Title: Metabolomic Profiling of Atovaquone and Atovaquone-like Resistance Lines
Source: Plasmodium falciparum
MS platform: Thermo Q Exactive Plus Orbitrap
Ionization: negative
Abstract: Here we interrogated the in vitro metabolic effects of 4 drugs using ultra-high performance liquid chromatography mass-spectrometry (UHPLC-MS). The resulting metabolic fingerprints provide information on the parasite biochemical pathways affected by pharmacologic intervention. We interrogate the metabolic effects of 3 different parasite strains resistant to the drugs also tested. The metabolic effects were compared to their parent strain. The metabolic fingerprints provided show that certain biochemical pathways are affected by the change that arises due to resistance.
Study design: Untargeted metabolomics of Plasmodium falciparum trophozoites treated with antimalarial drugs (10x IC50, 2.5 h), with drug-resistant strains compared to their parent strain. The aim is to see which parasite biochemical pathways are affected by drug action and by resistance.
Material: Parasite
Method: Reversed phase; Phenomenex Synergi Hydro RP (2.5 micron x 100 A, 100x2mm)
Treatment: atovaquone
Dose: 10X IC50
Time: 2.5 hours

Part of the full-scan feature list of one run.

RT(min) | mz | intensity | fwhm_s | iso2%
13.70 | 332.190 | 1.1e5 | 8 | -
13.70 | 336.859 | 1.1e5 | 7 | -
13.70 | 153.056 | 1.1e5 | 51 | -
13.70 | 176.936 | 9.8e4 | 15 | -
13.70 | 256.970 | 9.7e4 | 5 | -
13.70 | 229.002 | 9.2e4 | 10 | -
13.71 | 157.087 | 5.6e5 | 13 | -
13.71 | 401.051 | 1.7e5 | 6 | -
13.72 | 334.958 | 1.7e5 | 5 | -
13.72 | 337.104 | 1.6e5 | 7 | -
13.73 | 299.234 | 4.4e5 | 35 | -
13.73 | 284.223 | 1.3e5 | 13 | -
13.74 | 191.093 | 4.2e5 | 11 | -
13.74 | 273.073 | 1.8e5 | 10 | -
13.74 | 200.986 | 1.7e5 | 6 | -
13.74 | 266.900 | 1.5e5 | 7 | -
13.74 | 200.945 | 1.3e5 | 12 | -
13.74 | 279.106 | 1.1e5 | 14 | -
13.74 | 334.131 | 1.1e5 | 7 | -
13.74 | 376.100 | 9.2e4 | 11 | -
13.75 | 558.065 | 3.2e5 | 7 | -
13.76 | 208.062 | 4.8e5 | 7 | -
13.76 | 402.046 | 3.2e5 | 4 | -
13.76 | 174.113 | 2.1e5 | 24 | -
13.76 | 415.067 | 1.2e5 | 4 | -
13.77 | 156.067 | 3.2e5 | 8 | -
13.77 | 276.199 | 3.0e5 | 11 | 10
13.77 | 373.307 | 2.7e5 | 21 | -
13.77 | 163.040 | 1.5e5 | 7 | -
13.77 | 334.072 | 1.2e5 | 7 | -
13.78 | 199.098 | 2.0e5 | 7 | -
13.79 | 317.099 | 4.2e5 | 7 | -
13.80 | 296.184 | 4.2e5 | 8 | -
13.80 | 185.043 | 1.6e5 | 10 | -
13.80 | 457.104 | 9.7e4 | 8 | -
13.81 | 138.056 | 1.6e5 | 8 | -
13.81 | 168.981 | 1.5e5 | 8 | -
13.81 | 215.093 | 1.4e5 | 18 | -
13.81 | 255.085 | 1.1e5 | 20 | -
13.81 | 197.080 | 1.0e5 | 9 | -
13.81 | 372.171 | 9.2e4 | 9 | -
13.82 | 223.020 | 4.0e5 | 9 | -
13.82 | 237.074 | 2.2e5 | 9 | -
13.82 | 251.051 | 1.5e5 | 8 | -
13.82 | 327.038 | 8.9e4 | 9 | -
13.84 | 290.197 | 1.8e5 | 16 | -
13.85 | 189.094 | 2.6e5 | 33 | -
13.85 | 313.163 | 1.7e5 | 10 | -
13.85 | 213.075 | 1.6e5 | 33 | -
13.85 | 211.098 | 1.4e5 | 6 | -
13.85 | 303.077 | 1.0e5 | 15 | -
13.86 | 289.068 | 5.5e5 | 6 | -
13.86 | 191.090 | 4.5e5 | 11 | -
13.86 | 298.970 | 4.1e5 | 6 | -
13.86 | 260.150 | 3.6e5 | 28 | -
13.86 | 374.956 | 2.1e5 | 6 | -
13.86 | 304.213 | 2.1e5 | 11 | -
13.86 | 152.019 | 1.0e5 | 49 | -
13.86 | 152.039 | 9.9e4 | 7 | -
13.87 | 138.985 | 3.3e5 | 6 | -
13.87 | 363.120 | 1.4e5 | 7 | -
13.87 | 190.093 | 1.1e5 | 10 | -
13.88 | 554.984 | 1.6e5 | 5 | -
13.88 | 287.089 | 1.2e5 | 6 | -
13.89 | 523.990 | 6.8e5 | 8 | -
13.89 | 274.057 | 2.8e5 | 6 | -
13.89 | 726.001 | 1.2e5 | 5 | -
13.90 | 115.076 | 1.2e5 | 17 | -
13.91 | 196.976 | 4.9e5 | 6 | -
13.91 | 508.025 | 3.3e5 | 9 | -
13.91 | 875.034 | 2.3e5 | 8 | -
13.92 | 291.181 | 3.3e5 | 7 | -
13.93 | 401.051 | 2.1e5 | 5 | -
13.93 | 452.478 | 8.9e4 | 7 | -
13.94 | 161.045 | 1.4e5 | 9 | -
13.94 | 242.960 | 1.1e5 | 6 | -
13.95 | 401.016 | 4.1e5 | 6 | 6
13.95 | 248.023 | 3.0e5 | 6 | -
13.95 | 273.109 | 1.7e5 | 6 | -
13.96 | 200.129 | 2.2e5 | 21 | -
13.96 | 285.073 | 8.8e4 | 6 | -
13.97 | 427.178 | 9.2e4 | 7 | -
13.98 | 355.261 | 6.7e5 | 10 | -
13.98 | 378.098 | 4.1e5 | 5 | -
13.98 | 199.061 | 1.4e5 | 8 | -
13.98 | 855.365 | 9.5e4 | 7 | -
14.00 | 391.310 | 1.5e5 | 11 | -
14.00 | 444.070 | 1.4e5 | 8 | -
14.00 | 416.358 | 1.2e5 | 10 | -
14.00 | 197.082 | 8.8e4 | 9 | -
14.01 | 664.118 | 1.1e5 | 8 | -
14.02 | 144.045 | 1.1e5 | 7 | -
14.03 | 415.355 | 4.7e5 | 12 | -
14.03 | 157.051 | 1.9e5 | 9 | -
14.03 | 199.098 | 1.1e5 | 20 | -
14.04 | 182.989 | 3.8e5 | 25 | -
14.04 | 377.136 | 3.1e5 | 7 | -
14.04 | 233.103 | 1.4e5 | 14 | -
14.05 | 205.072 | 2.0e5 | 8 | -
14.08 | 188.982 | 3.4e5 | 7 | -
